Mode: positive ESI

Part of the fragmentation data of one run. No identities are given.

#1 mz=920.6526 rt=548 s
strong (>30%): 117.0901 215.1453 244.1663 273.1860 302.2077 563.3743 679.4651 737.5006 916.6157 917.1230

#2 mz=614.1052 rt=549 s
strong (>30%): 108.0864 117.0907 137.1059 166.1270 175.1331 186.1247 195.8038 215.1468 233.1735 447.2938

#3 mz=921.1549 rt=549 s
strong (>30%): 117.0900 233.1731 273.1863 331.2274 447.2951 621.4210 679.4622 795.5498 917.1212 917.6256

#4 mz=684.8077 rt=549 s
strong (>30%): 101.0956 115.0760 117.0907 175.1327 215.1444 409.2711 628.7559 629.0920 682.1153 682.4555

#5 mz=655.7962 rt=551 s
strong (>30%): 115.0728 117.0896 175.1313 233.1729 652.7636 653.1066 653.4279
medium (5-30%): 108.0889 447.2902 653.1729

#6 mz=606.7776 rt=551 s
strong (>30%): 108.0858 117.0898 137.1078 175.1340 233.1742
medium (5-30%): 115.0761 166.1274 204.1499 483.3546 604.4031

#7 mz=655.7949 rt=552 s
strong (>30%): 99.0798 115.0745 117.0900 175.1297 233.1712 281.8558 301.1975 652.7667 653.0984 653.7635

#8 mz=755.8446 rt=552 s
strong (>30%): 755.8399
medium (5-30%): 87.0442 108.0852 117.0887 157.1213 215.1477 407.2278 621.4238 753.5115 754.1978

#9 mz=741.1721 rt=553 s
strong (>30%): 741.1661
medium (5-30%): 117.0904 233.1724 737.4931 739.5108
weak (<5%): 235.1639 665.4465 737.5420 739.0152 739.1696

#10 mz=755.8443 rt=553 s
strong (>30%): 755.8412
medium (5-30%): 175.1341 233.1746 753.8561 754.1919
weak (<5%): 99.0809 137.1051 166.1232 679.4611 753.4985

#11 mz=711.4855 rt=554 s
strong (>30%): 707.8119 711.4794
medium (5-30%): 117.0919 175.1324 195.1469 233.1737 707.4754 708.1508 708.4767 709.4705

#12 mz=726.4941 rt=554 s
strong (>30%): 726.4891
medium (5-30%): 99.0792 115.0743 117.0906 175.1325 724.5009 724.8462
weak (<5%): 108.0847 233.1742 685.4351

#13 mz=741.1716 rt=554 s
strong (>30%): 741.1638
medium (5-30%): 99.0803 101.0940 108.0818 117.0902 137.1045 175.1344 739.1849 739.5096
weak (<5%): 166.1275

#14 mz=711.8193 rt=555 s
strong (>30%): 711.8152
medium (5-30%): 99.0820 108.0860 117.0904 175.1316 215.1468 233.1742 273.1891 707.8098 708.1462

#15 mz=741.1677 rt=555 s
strong (>30%): 741.1639
medium (5-30%): 108.0860 115.0772 175.1345 739.5131
weak (<5%): 101.0951 117.0906 321.2062 737.5134 738.5204

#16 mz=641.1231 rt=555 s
strong (>30%): 99.0798 108.0849 117.0899 137.1057 175.1318 215.1468 233.1720 438.2845 447.2937 639.4543

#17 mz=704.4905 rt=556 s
strong (>30%): 117.0916 175.1316 186.1269 233.1740 389.2498 648.1117 648.4401 701.4628 701.7992 702.1326

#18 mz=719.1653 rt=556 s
strong (>30%): 115.0743 233.1733 662.7835 663.1201 663.4484 663.7812 716.1425 716.4719 716.8083
medium (5-30%): 175.1333

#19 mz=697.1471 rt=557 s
strong (>30%): 697.1382
medium (5-30%): 108.0855 115.0771 117.0886 137.1049 175.1317 233.1765 447.2951 563.3815 693.4730

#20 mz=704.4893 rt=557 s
strong (>30%): 115.0723 117.0925 137.1052 175.1324 233.1770 648.1097 648.4452 701.8022 702.1323 702.4733

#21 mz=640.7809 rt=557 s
strong (>30%): 108.0864 117.0916 175.1317 215.1476 233.1755 247.8283 267.1767 496.3318 638.0906 638.4268

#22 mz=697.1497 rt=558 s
strong (>30%): 99.0813 108.0847 117.0923 137.1071 175.1337 215.1565 331.2057 677.4540 693.1400 693.4644

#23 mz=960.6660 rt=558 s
strong (>30%): 960.6639
weak (<5%): 117.0894 175.1335 233.1769 853.5919 932.1476 950.1683 957.6499 958.1807 958.6901

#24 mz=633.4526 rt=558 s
strong (>30%): 99.0800 108.0863 117.0901 137.1052 166.1266 175.1333 186.1237 195.8043 629.7571 630.0914

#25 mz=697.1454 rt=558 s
strong (>30%): 697.1390
medium (5-30%): 99.0794 108.0857 117.0907
weak (<5%): 81.0328 166.1248 233.1744 447.2884 563.3773 695.4941

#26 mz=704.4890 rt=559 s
strong (>30%): 115.0751 117.0899 175.1322 186.1260 195.1486 648.1053 648.4424 701.4631 701.7955 702.1375

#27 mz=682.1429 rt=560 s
strong (>30%): 115.0739 117.0889 678.1251 678.4595 678.7946 679.4623
medium (5-30%): 81.0314 99.0816 233.1748 447.2927

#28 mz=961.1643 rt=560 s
strong (>30%): 961.1663
medium (5-30%): 958.6858 959.6559
weak (<5%): 117.0934 175.1343 195.1468 233.1790 737.5031 958.1913 959.1917

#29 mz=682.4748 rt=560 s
strong (>30%): 108.0869 115.0745 117.0897 137.1030 166.1264 186.1244 233.1785 447.2935 678.7895 679.1358

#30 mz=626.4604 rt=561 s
strong (>30%): 623.0323
medium (5-30%): 99.0804 108.0868 115.0747 117.0902 137.1053 175.1338 622.0265 623.6628 624.0323

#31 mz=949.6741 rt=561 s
strong (>30%): 101.0970 117.0910 244.1661 273.1877 302.2069 621.4180 795.5436 945.6463 946.1437 946.6420

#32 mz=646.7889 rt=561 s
strong (>30%): 117.0896 137.1075 157.1231 166.1267 175.1329 215.1476 267.1736 409.2677 505.3392 643.4401

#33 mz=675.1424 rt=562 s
strong (>30%): 99.0798 115.0728 117.0896 175.1323 186.1245 267.1799 672.1168 672.4476 672.7795 673.1250

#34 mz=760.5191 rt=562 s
strong (>30%): 760.5122
medium (5-30%): 117.0909 137.1103 175.1324 438.2865 711.8159 756.5125 757.1688 757.5693 758.5306

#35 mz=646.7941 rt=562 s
strong (>30%): 108.0855 115.0764 117.0905 175.1337 186.1254 215.1497 389.2491 447.2946 643.4409 644.1054

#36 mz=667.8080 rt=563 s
strong (>30%): 87.0420 108.0855 117.0913 663.7775 664.1161 664.4512
medium (5-30%): 81.0311 115.0733 648.4379 665.4636

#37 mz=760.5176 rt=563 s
strong (>30%): 760.5114
medium (5-30%): 101.0981 108.0854 117.0901 175.1322 756.5215 757.0249 757.5250 758.5298 758.8617

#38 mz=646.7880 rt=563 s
strong (>30%): 108.0860 137.1070 175.1334 233.1742 244.1641 247.8289 267.1804 447.2935 505.3362 563.3807

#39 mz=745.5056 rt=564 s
strong (>30%): 745.5009
medium (5-30%): 87.0425 117.0900 233.1737 447.2949 692.4686 741.5039 741.8251 742.1754 743.5354

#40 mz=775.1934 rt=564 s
strong (>30%): 775.1896
medium (5-30%): 108.0888 117.0910 175.1336 186.1214 291.2126 773.5426
weak (<5%): 696.8125 770.5026 771.5229

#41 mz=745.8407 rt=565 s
strong (>30%): 745.8375
medium (5-30%): 101.0958 115.0772 117.0888 175.1345 233.1749 291.2164 696.8007 741.8359 744.1819

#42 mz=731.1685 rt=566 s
strong (>30%): 731.1652
medium (5-30%): 99.0785 108.0850 115.0756 117.0902 137.1049 157.1215 166.1247 233.1755 727.1578

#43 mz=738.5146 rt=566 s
strong (>30%): 99.0800 682.1268 682.4628 682.8065 735.4857 735.8275 736.1551
medium (5-30%): 81.0333 389.2544 683.1371

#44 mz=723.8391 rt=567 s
strong (>30%): 99.0799 108.0862 117.0901 206.1402 424.2687 511.3426 667.7856 720.8145 721.1463 721.4738

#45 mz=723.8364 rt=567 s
strong (>30%): 175.1317 247.8352 720.8114 721.1413 721.4861 721.8215 722.1606
medium (5-30%): 117.0905 621.4145 679.4687

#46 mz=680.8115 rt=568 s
strong (>30%): 99.0802 117.0881 137.1090 175.1351 233.1737 621.4221 677.4527 677.7892 678.1277 678.4688

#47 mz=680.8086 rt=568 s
strong (>30%): 108.0857 117.0922 166.1272 175.1315 233.1746 677.4612 677.7908 678.1243 678.4561 680.8156

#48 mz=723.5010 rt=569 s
strong (>30%): 99.0812 115.0749 117.0907 175.1355 667.4482 667.7911 720.8120 721.1540 721.4735 721.8112

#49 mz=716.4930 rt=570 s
strong (>30%): 716.4863
medium (5-30%): 87.0441 99.0808 117.0910 157.1236 166.1286 233.1752 712.4771 712.8174
weak (<5%): 662.7750

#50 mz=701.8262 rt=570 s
strong (>30%): 87.0449 117.0894 233.1756 648.1037 648.4414 682.1273 682.4623 697.8056 698.1429 698.4915

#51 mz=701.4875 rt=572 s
strong (>30%): 117.0892 682.4636 697.4706 697.8076 698.1437 698.4825
medium (5-30%): 157.1209 175.1353 186.1182 215.1507

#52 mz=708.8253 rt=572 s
strong (>30%): 99.0793 117.0880 157.1240 175.1335 453.2931 496.3287 706.1404 706.4714 706.8053 707.1292

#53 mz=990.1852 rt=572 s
strong (>30%): 990.1870
medium (5-30%): 988.6827
weak (<5%): 115.0749 117.0924 175.1326 313.2426 795.5388 908.6127 987.7004 988.2275

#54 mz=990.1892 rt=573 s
strong (>30%): 990.1877
medium (5-30%): 988.6811
weak (<5%): 175.1348 411.2773 563.3721 679.4637 854.6045 987.1956 987.7200 988.2165

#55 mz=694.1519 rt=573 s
strong (>30%): 115.0766 117.0887 175.1345 389.2448 505.3326 690.4778 691.4606 691.7905 692.1257 692.4596

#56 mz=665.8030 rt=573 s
strong (>30%): 108.0846 117.0902 175.1355 215.1441 302.2065 305.8693 447.2903 505.3344 663.1102 663.4537

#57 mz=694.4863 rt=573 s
strong (>30%): 99.0792 117.0896 175.1313 690.9951 691.4613 691.7984 692.1313 692.4642
medium (5-30%): 115.0737 137.1043

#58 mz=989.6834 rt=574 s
strong (>30%): 989.6837
weak (<5%): 117.0880 389.2522 505.3353 794.5281 795.5417 912.6252 960.6561 987.2070 987.6988

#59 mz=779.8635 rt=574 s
strong (>30%): 779.8595
medium (5-30%): 89.0602 257.1702 667.8011 725.8199 731.1687 775.8585 776.1909 777.8735 778.2061

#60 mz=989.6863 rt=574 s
strong (>30%): 989.6830
weak (<5%): 99.0798 115.0745 175.1375 621.4296 738.5239 795.5464 853.5873 987.2125 987.7250

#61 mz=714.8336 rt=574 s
strong (>30%): 175.1319 711.1414 711.4758 711.8171 712.1526 712.4854
medium (5-30%): 117.0916 215.1488 273.1885 714.8387

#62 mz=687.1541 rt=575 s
strong (>30%): 117.0888 683.1324 683.4655 683.7992
medium (5-30%): 186.1249 229.8257 244.1636 667.4474 667.7775 679.4510

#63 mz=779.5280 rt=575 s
strong (>30%): 779.5263
medium (5-30%): 117.0922 137.1034 157.1211 716.1763 775.1998 775.5270 775.8518 776.1956 777.8818

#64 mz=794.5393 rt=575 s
strong (>30%): 794.5350
medium (5-30%): 117.0905 233.1740 735.4866 790.5411 791.3905 791.5549 792.5542 792.8829
weak (<5%): 745.8297

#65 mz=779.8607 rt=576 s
strong (>30%): 779.8585
medium (5-30%): 99.0812 730.8478 731.1674 775.5335 775.8386 776.8593 777.5250 778.2159
weak (<5%): 725.4728

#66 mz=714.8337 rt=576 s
strong (>30%): 99.0797 115.0746 117.0902 175.1297 233.1740 711.1427 711.4792 711.8188 712.1499 714.8297

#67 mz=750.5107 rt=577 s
strong (>30%): 746.5052 750.5073
medium (5-30%): 117.0896 186.1230 579.3737 697.4666 746.8434 747.1819 747.4974 747.8489

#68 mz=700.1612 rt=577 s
strong (>30%): 137.1055 679.4568 696.8032 697.1368 697.4775 697.8054
medium (5-30%): 115.0761 117.0892 166.1304 215.1502

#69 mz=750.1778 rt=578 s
strong (>30%): 746.1677 746.5046 750.1732
medium (5-30%): 115.0734 117.0888 157.1195 697.1459 746.8329 747.1653 747.5192

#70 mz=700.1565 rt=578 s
strong (>30%): 117.0899 696.8076 697.1380 697.4745 697.9998 698.4899
medium (5-30%): 99.0796 108.0865 215.1518 563.3738

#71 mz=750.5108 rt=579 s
strong (>30%): 750.5098
medium (5-30%): 99.0813 117.0910 166.1263 235.1616 746.5059 746.8246 748.5258
weak (<5%): 115.0728 747.4880

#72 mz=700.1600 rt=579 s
strong (>30%): 233.1743 696.8041 697.1404 697.4819
medium (5-30%): 108.0857 115.0760 166.1278 215.1524 697.8079 697.9944

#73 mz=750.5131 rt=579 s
strong (>30%): 750.5089
medium (5-30%): 117.0891 175.1334 746.5071 746.8367 748.5419 748.8418
weak (<5%): 115.0732 157.1248 747.5204

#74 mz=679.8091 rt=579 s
strong (>30%): 117.0890 175.1400 176.1376 247.8287 267.1759 467.3140 496.3271 676.7902 677.1241 677.4556

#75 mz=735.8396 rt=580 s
strong (>30%): 731.8270 732.1680 735.8309
medium (5-30%): 117.0905 409.2661 569.3931 682.1333 682.4641 716.4775 732.5101

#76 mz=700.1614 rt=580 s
strong (>30%): 117.0896 273.1866 696.8111 697.1337 697.4766 697.8034 697.9889
medium (5-30%): 108.0855 157.1062 157.1178

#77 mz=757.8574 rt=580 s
strong (>30%): 701.4799 701.8104 702.1459 754.8315 755.5074
medium (5-30%): 117.0901 311.1998 702.4892 754.4962 755.1729

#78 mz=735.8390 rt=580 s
strong (>30%): 735.8351
medium (5-30%): 99.0798 175.1304 569.3783 679.4637 682.7922 683.1304 731.8286 732.1631 732.5016

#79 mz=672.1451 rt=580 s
strong (>30%): 668.4567 668.7906
medium (5-30%): 108.0852 117.0905 215.1491 447.2856 505.3386 668.1216 668.9727 669.1255

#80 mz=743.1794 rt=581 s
strong (>30%): 175.1391 686.8005 687.1315 687.4786 701.4818 739.4793 739.5119 740.4974 740.8323 741.5128

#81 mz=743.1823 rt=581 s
strong (>30%): 686.8068 687.1342 687.4696 740.4959
medium (5-30%): 99.0812 117.0899 687.8065 701.4833 740.1605 740.8183

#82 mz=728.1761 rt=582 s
strong (>30%): 725.4893 725.8192 726.1591 726.4900
medium (5-30%): 117.0901 233.1739 277.1722 431.2748 685.4332 701.8074

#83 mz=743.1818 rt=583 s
strong (>30%): 99.0811 686.1331 686.8068 687.1387 687.4731 740.1669 740.4967 740.8256 741.4940
medium (5-30%): 115.0763

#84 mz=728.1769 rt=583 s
strong (>30%): 725.4843 725.8179 726.1572
medium (5-30%): 117.0874 175.1324 431.2855 547.3622 668.4642 701.8176 726.4901

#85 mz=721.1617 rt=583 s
strong (>30%): 717.4978 719.5083 721.1549
medium (5-30%): 99.0824 667.4584 667.7930 701.4557 701.8135 717.1554 718.4933

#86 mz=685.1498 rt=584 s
strong (>30%): 99.0790 108.0857 117.0906 682.1274 682.4636 682.8010
medium (5-30%): 101.0957 563.3680 679.4661 683.4653

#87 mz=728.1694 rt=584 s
strong (>30%): 117.0880 157.1225 267.1757 402.2615 621.4130 661.4475 725.4816 725.8204 726.1545 726.4839

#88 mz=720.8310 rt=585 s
strong (>30%): 716.8245 717.1547 717.4932
medium (5-30%): 108.0886 175.1318 667.4576 667.7912 701.4844 717.8221 718.1500

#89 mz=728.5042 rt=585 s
strong (>30%): 101.0965 115.0739 186.1248 438.2832 686.7978 725.4903 725.8134 726.1555 726.4896
medium (5-30%): 137.1026

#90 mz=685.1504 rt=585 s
strong (>30%): 115.0743 117.0904 267.1767 273.1892 447.2929 679.4674 682.1333 682.4662 682.8005 683.1353

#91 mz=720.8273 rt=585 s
strong (>30%): 716.8249 717.1560 720.8209
medium (5-30%): 215.1570 233.1747 701.4691 701.8105 717.4925 717.8170 719.2207

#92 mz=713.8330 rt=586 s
strong (>30%): 710.8109 711.1470 711.4850
medium (5-30%): 117.0876 179.1219 215.1434 247.8291 437.2816 621.4201 711.8132

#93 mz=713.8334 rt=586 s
strong (>30%): 117.0923 710.8113 711.1392 711.4801
medium (5-30%): 175.1325 431.2841 687.1311 687.4719 687.8157 710.5025

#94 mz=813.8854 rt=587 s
strong (>30%): 813.8841
medium (5-30%): 157.0993 264.1883 759.5248 809.5467 809.8887 811.2009 811.8961 812.2306
weak (<5%): 754.8457

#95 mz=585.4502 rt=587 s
strong (>30%): 585.4507
medium (5-30%): 117.0917 123.0398 348.2372 409.7667 583.4250
weak (<5%): 123.0898 251.0485 482.8158 529.3965

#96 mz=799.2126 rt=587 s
strong (>30%): 799.2040
medium (5-30%): 746.1851 750.1760 750.5111 794.8680 795.2154 795.5375 796.5615 797.2206 797.5459

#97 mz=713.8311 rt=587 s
strong (>30%): 117.0902 351.2246 710.4781 710.8102 711.1437 711.4926 711.8116
medium (5-30%): 175.1285 247.8293 409.2657

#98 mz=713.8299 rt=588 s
strong (>30%): 117.0885 175.1327 710.8099 711.1380 711.4758 711.8101
medium (5-30%): 247.8324 344.9090 467.3089 712.1493

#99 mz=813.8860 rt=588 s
strong (>30%): 813.8856
medium (5-30%): 735.8442 809.8749 812.2308
weak (<5%): 562.3680 721.8232 722.3113 735.1580 764.8472 809.5592

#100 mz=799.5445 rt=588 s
strong (>30%): 799.5412
medium (5-30%): 137.1077 621.4183 721.1842 795.8803 796.2087 796.5549 797.2178 797.5361 797.8792
